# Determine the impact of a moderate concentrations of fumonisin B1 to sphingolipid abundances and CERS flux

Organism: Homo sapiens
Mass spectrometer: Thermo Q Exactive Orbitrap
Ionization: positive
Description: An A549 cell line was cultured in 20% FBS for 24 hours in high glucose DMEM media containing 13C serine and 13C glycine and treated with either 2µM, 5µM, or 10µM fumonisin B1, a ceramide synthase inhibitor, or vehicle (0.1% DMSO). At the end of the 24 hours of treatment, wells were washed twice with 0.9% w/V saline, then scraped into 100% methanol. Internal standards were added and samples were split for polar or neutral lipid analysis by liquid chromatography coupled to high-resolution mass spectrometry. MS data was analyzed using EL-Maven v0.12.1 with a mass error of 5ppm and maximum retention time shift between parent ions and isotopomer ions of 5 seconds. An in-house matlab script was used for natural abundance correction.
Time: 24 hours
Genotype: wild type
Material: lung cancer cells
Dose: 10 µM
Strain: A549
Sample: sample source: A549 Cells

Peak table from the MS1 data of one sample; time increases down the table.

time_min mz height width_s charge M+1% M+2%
8.68 561.310 1.4e5 5 - - -
8.68 726.574 1.4e5 4 1 43 -
8.68 547.434 1.3e5 7 - - -
8.73 439.358 2.6e5 5 1 36 -
8.74 378.359 1.6e5 5 - - -
8.74 424.283 1.5e5 5 1 27 -
8.75 408.309 6.6e5 5 1 23 -
8.77 568.480 2.0e5 4 1 28 -
8.79 358.369 6.9e5 6 1 23 -
8.79 363.254 4.1e5 10 1 20 -
8.83 300.290 1.2e5 5 - - -
8.86 524.454 1.3e5 5 1 32 -
8.87 340.394 1.5e5 17 - - -
8.88 417.220 2.6e5 5 1 27 -
8.88 393.373 1.8e5 6 1 31 18
8.89 490.309 2.4e5 4 1 30 -
8.89 313.274 2.0e5 5 1 19 -
8.92 992.749 1.5e5 5 1 43 -
8.94 412.416 7.1e5 5 1 28 3
8.94 417.371 3.1e5 5 1 28 -
8.95 395.389 1.3e6 5 1 28 4
8.97 424.283 1.2e5 5 1 29 -
8.98 408.309 5.3e5 5 1 19 -
8.99 948.721 1.8e5 5 1 49 18
8.99 327.290 1.6e5 7 1 19 -
9.00 306.277 1.7e5 5 - - -
9.02 463.415 2.2e5 8 - - -
9.02 474.314 1.9e5 5 1 28 -
9.02 574.386 1.3e5 5 1 30 -
9.03 552.404 6.7e5 5 1 31 5
9.03 359.316 1.5e5 5 1 21 -
9.04 379.319 3.1e5 4 1 17 -
9.05 355.321 2.7e5 5 1 23 -
9.05 313.274 2.6e5 6 1 19 -
9.05 904.696 2.2e5 5 1 53 20
9.05 377.303 1.5e5 5 - - -
9.05 372.348 1.4e5 5 - - -
9.08 357.300 2.6e5 5 1 24 -
9.08 379.282 2.0e5 5 1 22 -
9.08 374.327 1.4e5 5 - - -
9.09 414.395 1.2e5 6 - - -
9.11 465.431 4.3e5 8 1 30 -
9.11 447.420 3.0e5 8 1 27 -
9.11 482.458 2.6e5 8 1 35 -
9.12 860.669 2.6e5 5 1 52 16
9.14 487.413 1.9e5 8 1 28 -
9.15 449.436 1.7e5 7 - - -
9.16 467.447 3.8e5 5 1 29 -
9.17 489.429 1.4e6 5 1 29 4
9.17 484.473 4.1e5 5 1 32 -
9.17 503.444 3.2e5 5 1 33 -
9.17 397.272 1.9e5 5 1 25 -
9.18 376.343 1.3e6 5 1 21 -
9.18 739.607 2.1e5 3 1 43 -
9.18 310.311 1.0e6 5 1 21 -
9.18 332.293 2.2e5 5 1 20 -
9.19 816.642 3.9e5 5 1 40 12
9.19 927.462 1.9e5 4 2 90 -
9.20 657.236 2.5e5 5 1 28 -
9.20 905.480 2.0e5 4 2 100 -
9.24 327.290 1.9e5 5 1 22 -
9.25 416.374 1.4e5 11 - - -
9.25 421.329 2.7e5 5 1 24 -
9.25 399.347 1.7e5 6 1 23 -
9.27 772.616 4.1e5 5 1 36 10
9.29 312.326 5.9e5 5 1 19 -
9.30 559.471 1.7e5 10 1 46 -
9.30 695.445 1.4e5 5 1 50 -
9.31 356.316 1.8e5 4 1 25 -
9.31 537.489 1.3e5 8 1 34 -
9.33 355.070 1.6e5 7 1 23 -
9.34 702.215 1.0e6 4 1 57 38
9.34 728.589 3.9e5 5 1 35 10
9.38 423.324 2.8e5 4 1 30 -
9.40 325.310 1.8e5 6 1 23 -
9.41 342.337 2.4e5 6 1 24 -
9.42 313.322 8.2e5 5 1 22 -
9.43 311.295 4.4e5 6 1 24 -
9.43 393.298 1.8e5 5 1 23 -
9.44 684.563 4.3e5 5 1 41 -
9.45 536.409 1.7e5 6 1 43 -
9.45 328.321 1.5e5 5 - - -
9.45 561.486 2.7e5 6 1 33 -
9.45 477.467 1.3e5 7 1 35 -
9.46 336.326 7.6e5 5 1 22 -
9.46 358.308 1.7e5 4 1 22 -
9.47 523.473 3.2e5 6 - - -
9.47 538.424 3.2e5 6 - - -
9.49 540.499 3.1e5 6 - - -
9.50 545.455 2.3e5 8 - - -
9.50 1139.160 1.6e5 5 - - -
9.50 950.637 1.2e5 5 - - -
9.51 494.361 8.9e5 5 1 27 -
9.51 516.343 2.6e5 5 - - -
9.51 360.326 2.4e5 4 1 25 -
9.52 640.536 5.2e5 5 1 34 -
9.52 440.322 1.5e5 15 - - -
9.52 704.531 1.4e5 6 - - -
9.52 442.338 1.4e5 3 - - -
9.52 436.342 5.6e5 6 - - -
9.52 663.454 3.3e5 5 - - -
9.52 573.252 1.4e5 6 - - -
9.53 383.331 2.5e5 5 - - -
9.53 422.326 2.0e5 4 - - -
9.53 397.147 1.8e5 33 - - -
9.53 1189.706 1.8e5 5 - - -
9.53 538.325 1.8e5 5 - - -
9.53 910.632 1.5e5 6 - - -
9.53 836.595 1.4e5 28 1 54 -
9.53 349.181 1.4e5 3 - - -
9.53 541.503 1.4e5 9 - - -
9.53 433.299 1.2e5 3 - - -
9.54 819.518 8.3e5 4 1 64 -
9.54 441.334 3.7e5 5 - - -
9.54 371.163 3.3e5 13 1 29 -
9.54 408.311 2.9e5 3 - - -
9.54 575.503 1.7e5 12 - - -
9.54 495.270 1.7e5 6 - - -
9.54 756.291 1.5e5 7 - - -
9.54 365.321 1.3e5 9 - - -
9.54 521.457 1.3e5 18 - - -
9.55 538.444 5.3e5 4 1 21 -
9.55 358.332 3.1e5 4 - - -
9.55 449.338 2.9e5 5 - - -
9.55 437.346 2.0e5 5 - - -
9.55 664.458 1.7e5 5 - - -
9.56 901.522 2.6e5 4 - - -
9.57 602.357 1.4e5 4 - - -
9.57 547.509 1.3e5 13 - - -
9.57 1190.710 1.3e5 4 - - -
9.58 399.326 1.7e5 4 - - -
9.58 610.541 1.5e5 11 - - -
9.59 783.576 1.8e5 4 - - -
9.60 371.316 1.5e6 6 1 23 -
9.60 388.343 3.7e5 7 1 24 -
9.60 393.297 2.8e5 4 - - -
9.60 710.455 1.6e5 4 1 52 -
9.60 693.429 1.3e5 5 - - -
9.61 772.266 1.4e5 22 - - -
9.62 596.510 3.1e5 5 1 39 -
9.62 752.529 2.5e5 6 - - -
9.63 730.547 4.7e5 5 1 45 11
9.63 809.565 1.2e5 6 1 46 -
9.64 554.515 1.2e5 5 - - -
9.66 617.512 1.8e5 18 - - -
9.66 360.290 2.2e5 5 1 23 -
9.67 1153.176 2.0e5 5 1 48 -
9.68 358.368 3.0e5 5 1 27 -
9.68 595.614 2.1e5 3 1 37 -
9.69 609.630 5.5e5 4 1 45 -
9.69 320.292 4.6e5 5 1 27 -
9.69 637.661 1.4e5 3 1 63 -
9.69 300.317 1.4e5 4 - - -
9.70 401.342 1.6e5 6 - - -
9.70 724.586 1.4e5 4 1 58 -
9.71 334.308 1.4e6 5 1 20 -
9.71 645.628 2.9e5 3 1 44 -
9.71 407.350 2.4e5 4 - - -
9.71 387.362 2.3e5 4 1 35 -
9.71 427.355 1.2e5 5 - - -
9.72 552.484 2.7e5 5 1 38 -
9.74 695.445 1.3e5 5 1 40 -
9.75 336.290 2.5e5 5 1 25 -
9.75 319.263 1.7e5 5 1 31 -
9.76 750.548 1.5e5 5 - - -
9.79 368.425 9.3e5 24 1 27 -
9.80 798.280 1.0e6 7 1 30 -
9.80 722.534 1.3e5 4 1 43 -
9.81 793.325 1.6e5 7 1 35 -
9.82 508.458 1.8e5 5 1 27 -
9.82 580.435 1.5e5 5 1 39 -
9.84 435.420 2.1e5 7 1 30 -
9.84 1167.192 1.4e5 5 1 36 -
9.85 545.282 8.9e5 7 1 45 10
9.86 540.327 8.3e5 7 1 40 12
9.86 561.256 1.3e5 8 - - -
9.86 792.293 3.7e5 5 1 32 -
9.86 730.256 1.7e5 6 1 32 -
9.86 350.342 1.6e5 4 - - -
9.86 473.319 1.3e5 4 - - -
9.87 437.436 1.7e6 5 1 28 5
9.87 454.462 8.1e5 6 1 31 -
9.87 459.418 2.8e5 5 1 32 -
9.87 814.275 2.7e5 5 1 30 -
9.87 571.398 2.2e5 4 - - -
9.87 365.321 1.3e5 4 - - -
9.88 744.563 9.8e5 5 1 40 -
9.88 533.492 1.5e5 12 1 41 -
9.88 788.527 1.4e5 4 1 45 -
9.89 749.545 6.0e5 5 1 37 12
9.89 766.545 4.6e5 5 1 43 -
9.90 809.319 1.4e5 6 1 50 -
9.91 681.429 2.5e5 5 1 49 28
9.91 698.455 1.8e5 5 1 57 -
9.91 716.907 1.3e5 4 - - -
9.92 505.462 2.7e5 8 1 32 -
9.93 1365.859 5.6e5 4 1 71 34
9.93 1382.885 5.6e5 4 1 69 30
9.93 1387.840 4.8e5 5 1 77 34
9.93 705.415 2.8e5 4 2 66 -
